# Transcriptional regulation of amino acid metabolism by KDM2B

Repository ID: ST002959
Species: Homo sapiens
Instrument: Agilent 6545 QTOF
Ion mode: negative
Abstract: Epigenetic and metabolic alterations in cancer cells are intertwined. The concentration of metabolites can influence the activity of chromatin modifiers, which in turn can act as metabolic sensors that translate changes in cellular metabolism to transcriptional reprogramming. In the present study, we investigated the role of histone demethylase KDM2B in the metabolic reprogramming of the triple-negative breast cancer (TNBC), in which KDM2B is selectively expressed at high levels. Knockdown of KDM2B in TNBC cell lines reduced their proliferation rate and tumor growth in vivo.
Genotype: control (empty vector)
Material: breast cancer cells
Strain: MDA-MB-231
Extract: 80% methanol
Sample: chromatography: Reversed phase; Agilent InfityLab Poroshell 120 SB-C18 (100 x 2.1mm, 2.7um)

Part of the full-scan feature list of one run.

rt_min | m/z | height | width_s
7.06 | 419.1602 | 7.9e4 | 5
7.07 | 257.1031 | 6.5e4 | 82
7.10 | 295.1116 | 6.6e4 | 4
7.11 | 764.8402 | 2.0e5 | 5
7.11 | 279.1477 | 1.4e5 | 4
7.11 | 131.0123 | 7.4e4 | 12
7.14 | 455.2510 | 1.4e5 | 5
7.17 | 158.0108 | 8.5e4 | 12
7.17 | 239.0752 | 5.4e4 | 20
7.19 | 719.3418 | 5.2e4 | 3
7.19 | 659.2538 | 5.0e4 | 4
7.21 | 585.2212 | 1.5e5 | 5
7.22 | 348.0697 | 8.5e4 | 6
7.23 | 252.0877 | 3.4e5 | 4
7.23 | 399.2727 | 4.8e4 | 4
7.23 | 238.0715 | 4.5e5 | 26
7.25 | 243.0872 | 5.7e4 | 33
7.25 | 321.1092 | 5.2e4 | 4
7.26 | 244.0853 | 5.6e4 | 5
7.28 | 241.1190 | 4.7e5 | 4
7.29 | 277.1555 | 5.1e4 | 4
7.30 | 158.0810 | 1.5e5 | 5
7.31 | 103.9187 | 7.5e4 | 46
7.32 | 135.0440 | 7.3e4 | 5
7.35 | 239.0588 | 1.4e5 | 4
7.35 | 317.1236 | 1.1e5 | 24
7.35 | 605.2607 | 5.2e4 | 4
7.36 | 177.0205 | 8.0e4 | 4
7.37 | 316.1876 | 6.4e4 | 4
7.42 | 287.1132 | 8.2e4 | 42
7.43 | 375.1665 | 1.0e5 | 13
7.43 | 239.0921 | 5.3e4 | 20
7.44 | 144.9907 | 8.2e4 | 11
7.45 | 581.7384 | 1.0e5 | 4
7.45 | 358.1980 | 9.2e4 | 4
7.47 | 716.8140 | 7.4e4 | 3
7.48 | 546.2190 | 6.0e4 | 4
7.49 | 176.9971 | 8.0e4 | 8
7.49 | 172.0970 | 7.5e4 | 4
7.50 | 421.1367 | 7.0e4 | 4
